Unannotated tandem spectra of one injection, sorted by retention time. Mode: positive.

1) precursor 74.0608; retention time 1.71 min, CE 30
strong (>30%): 72.0815
medium (5-30%): 55.0551 56.0503 74.0607

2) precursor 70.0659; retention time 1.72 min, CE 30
strong (>30%): 70.0658
weak (<5%): 53.0030 53.0394 68.0502

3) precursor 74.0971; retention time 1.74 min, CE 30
strong (>30%): 74.0971
medium (5-30%): 72.0815
weak (<5%): 55.0551 56.0504

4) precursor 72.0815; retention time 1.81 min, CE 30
strong (>30%): 55.0551 72.0815
medium (5-30%): 56.0504 57.0582 70.0659
weak (<5%): 53.0395 56.0584

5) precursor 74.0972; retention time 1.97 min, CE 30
strong (>30%): 74.0971
medium (5-30%): 72.0815
weak (<5%): 55.0551 56.0503 57.0582

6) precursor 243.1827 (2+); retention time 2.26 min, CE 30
strong (>30%): 86.0969 102.0916 123.1169 193.1383 243.1825 302.1955
medium (5-30%): 57.0707 62.0609 70.0658 72.0815 81.0704 85.0653 91.0547 95.0859 121.1012 128.1070 169.0856 184.0967 193.6400 194.0663 196.0424 197.1280 202.1071 226.1797 245.0945 245.1282 303.1992 345.2375

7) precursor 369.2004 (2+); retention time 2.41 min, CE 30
strong (>30%): 70.0659 110.0715 116.0707
medium (5-30%): 72.0815 84.0449 84.0813 86.0969 89.1078 90.0739 101.0713 105.0702 106.0686 111.0748 122.0714 129.1022 156.0766 173.0918 197.0918 223.1549 224.1588 225.0975 229.1539 235.1177 249.0329 251.1497 252.1536 288.6653 311.6684

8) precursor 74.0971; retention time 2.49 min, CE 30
strong (>30%): 74.0971
medium (5-30%): 72.0815
weak (<5%): 55.0551 56.0504 57.0582 58.0661

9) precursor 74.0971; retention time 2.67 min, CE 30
strong (>30%): 74.0971
medium (5-30%): 72.0815
weak (<5%): 55.0551 56.0504

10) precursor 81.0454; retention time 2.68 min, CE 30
strong (>30%): 54.0347 81.0453
weak (<5%): 52.0191 53.0395 55.0187 55.0380 63.9444 63.9985 78.9676 79.0218 79.0548

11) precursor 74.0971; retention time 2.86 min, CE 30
strong (>30%): 74.0971
medium (5-30%): 72.0815
weak (<5%): 55.0551

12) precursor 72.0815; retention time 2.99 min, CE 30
strong (>30%): 72.0815
medium (5-30%): 55.0551 70.0658
weak (<5%): 53.0394 56.0503 56.0584 57.0582

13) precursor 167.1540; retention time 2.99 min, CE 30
strong (>30%): 120.0809
medium (5-30%): 121.0841
weak (<5%): 131.0491 139.0976 149.0596 167.1541

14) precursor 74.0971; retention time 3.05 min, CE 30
strong (>30%): 74.0971
weak (<5%): 55.0551 56.0503 72.0815

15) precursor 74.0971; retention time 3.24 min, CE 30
strong (>30%): 74.0971
weak (<5%): 55.0551 56.0503 72.0815

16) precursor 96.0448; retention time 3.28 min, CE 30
strong (>30%): 96.0448
weak (<5%): 55.0300 55.0551 56.0503 67.0550 68.0502 69.0455 70.0658 79.0548 81.0579 94.0655

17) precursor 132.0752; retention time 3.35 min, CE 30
strong (>30%): 86.0969
medium (5-30%): 87.1003

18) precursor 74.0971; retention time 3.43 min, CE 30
strong (>30%): 74.0971
weak (<5%): 55.0551 72.0814

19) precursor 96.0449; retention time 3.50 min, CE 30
strong (>30%): 96.0448
weak (<5%): 55.0551 56.0503 67.0550 68.0502 69.0455 69.0706 70.0659 79.0549 81.0579 94.0655

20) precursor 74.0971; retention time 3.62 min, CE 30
strong (>30%): 74.0971
weak (<5%): 55.0551 56.0503 72.0555 72.0815

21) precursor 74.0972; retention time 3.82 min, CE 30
strong (>30%): 74.0971
weak (<5%): 55.0551 56.0503 57.0343 57.0581 72.0555 72.0815

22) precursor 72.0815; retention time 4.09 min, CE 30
strong (>30%): 72.0815
medium (5-30%): 55.0551 70.0659
weak (<5%): 53.0395 56.0504 56.0584 57.0582

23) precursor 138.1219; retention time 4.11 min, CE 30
strong (>30%): 90.1103 91.1136
medium (5-30%): 123.0553
weak (<5%): 89.1070 121.0397 136.0755 138.1218

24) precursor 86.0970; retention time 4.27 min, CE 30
strong (>30%): 69.0706 86.0969
medium (5-30%): 57.0582
weak (<5%): 53.0030 56.0503 58.0660 70.0739

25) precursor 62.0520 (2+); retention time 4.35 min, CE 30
strong (>30%): 62.0519
medium (5-30%): 60.0452
weak (<5%): 60.0727

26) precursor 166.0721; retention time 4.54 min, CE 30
strong (>30%): 120.0808 166.0721
medium (5-30%): 119.0630 120.0114 121.0841
weak (<5%): 131.0491 148.0416 149.0596

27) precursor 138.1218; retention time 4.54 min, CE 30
strong (>30%): 91.1136 136.0617
medium (5-30%): 90.1103
weak (<5%): 122.0453

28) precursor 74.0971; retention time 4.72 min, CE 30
strong (>30%): 74.0971
medium (5-30%): 55.0551 56.0503 72.0815
weak (<5%): 57.0343 57.0581

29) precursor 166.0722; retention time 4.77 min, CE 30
strong (>30%): 120.0808 166.0721
medium (5-30%): 121.0841
weak (<5%): 119.0630 131.0491

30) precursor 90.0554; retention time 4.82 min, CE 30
strong (>30%): 58.9958 88.0220
medium (5-30%): 61.0115 73.0840 74.0873 88.1036
weak (<5%): 59.0648 60.0682 60.0727 60.9916 62.0148 71.0773 72.0809 73.0475

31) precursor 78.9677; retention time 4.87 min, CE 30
strong (>30%): 63.9443 78.9676

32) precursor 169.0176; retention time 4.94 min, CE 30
strong (>30%): 78.9676 120.0808 121.0841
medium (5-30%): 80.9634 120.0114 122.0874 150.9880 167.0892
weak (<5%): 74.0065 79.9709 99.0555 132.0523 150.0630

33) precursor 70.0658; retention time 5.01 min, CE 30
strong (>30%): 70.0658
weak (<5%): 68.0502

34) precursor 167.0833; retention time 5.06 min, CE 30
strong (>30%): 120.0808
medium (5-30%): 121.0841
weak (<5%): 131.0490

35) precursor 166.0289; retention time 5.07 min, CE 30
strong (>30%): 120.0809
medium (5-30%): 121.0842
weak (<5%): 131.0491 149.0596

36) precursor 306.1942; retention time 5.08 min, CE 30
strong (>30%): 120.0808 140.0556 141.0590 166.0860
medium (5-30%): 121.0841 139.0523 142.0624 167.0893 241.1750 270.1732 288.1837
weak (<5%): 91.1136 138.0490 138.1219 149.0595 151.1252

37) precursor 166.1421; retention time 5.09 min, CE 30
strong (>30%): 120.0808
medium (5-30%): 121.0841
weak (<5%): 131.0491 149.0595

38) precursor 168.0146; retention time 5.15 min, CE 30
strong (>30%): 120.0808
medium (5-30%): 121.0841
weak (<5%): 103.0545 131.0491 166.0860

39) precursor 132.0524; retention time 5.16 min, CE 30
strong (>30%): 86.0969
medium (5-30%): 87.1002 103.0545

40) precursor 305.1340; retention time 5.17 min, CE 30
strong (>30%): 120.0808 138.0490 139.0523 140.0556 166.0860
medium (5-30%): 121.0841 141.0590 167.0894 241.1750 270.1732 288.1838
weak (<5%): 91.1137 137.0457 138.1220 149.0595 151.1253

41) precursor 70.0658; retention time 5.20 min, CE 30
strong (>30%): 70.0658
weak (<5%): 53.0031 68.0502

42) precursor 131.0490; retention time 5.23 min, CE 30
strong (>30%): 86.0969
weak (<5%): 103.0544

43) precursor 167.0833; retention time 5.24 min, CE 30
strong (>30%): 120.0808
medium (5-30%): 121.0841
weak (<5%): 131.0490

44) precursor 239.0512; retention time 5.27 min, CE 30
strong (>30%): 118.0322 120.0388
medium (5-30%): 119.0355 120.0477 122.0544 176.0195
weak (<5%): 86.0605 120.0114 121.0511 136.0755 177.0229 178.0262 193.0461 195.0527 195.0873 237.0976 239.0512

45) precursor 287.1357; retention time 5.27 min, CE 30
strong (>30%): 150.0772 151.0804
medium (5-30%): 91.1136 138.1218 152.0838 156.0765 223.1645 241.1749 270.1731
weak (<5%): 70.0658 91.0498 102.0454 110.0714 116.0707 133.0589 149.0776 151.1251 153.0871 167.0881 174.0870 221.1028 221.1489 240.1715 259.1853 269.1700 287.1370

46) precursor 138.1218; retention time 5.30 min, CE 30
strong (>30%): 90.1103 91.1136
weak (<5%): 89.1071 110.0351 119.0351 138.1220

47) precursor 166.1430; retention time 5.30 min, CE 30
strong (>30%): 120.0808
medium (5-30%): 121.0841
weak (<5%): 131.0490 149.0595

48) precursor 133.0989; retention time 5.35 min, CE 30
strong (>30%): 86.0969
medium (5-30%): 87.1002

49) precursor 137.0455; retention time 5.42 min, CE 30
strong (>30%): 90.1103 91.1136
medium (5-30%): 89.1069 137.0456
weak (<5%): 119.0492

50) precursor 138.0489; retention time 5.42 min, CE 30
strong (>30%): 91.1136
medium (5-30%): 90.1103 138.0490
weak (<5%): 89.1069

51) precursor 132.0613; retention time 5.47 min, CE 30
strong (>30%): 86.0969
medium (5-30%): 87.1002

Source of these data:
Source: Mus musculus gut microbiota
MS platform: Thermo Q Exactive Orbitrap
Time: 24 h
Method: HILIC positive mode
Treatment: 13C-inulin
Dose: 4 g/L
Material: culture medium of fecal microbiota
Sample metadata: matrix: Media
Study: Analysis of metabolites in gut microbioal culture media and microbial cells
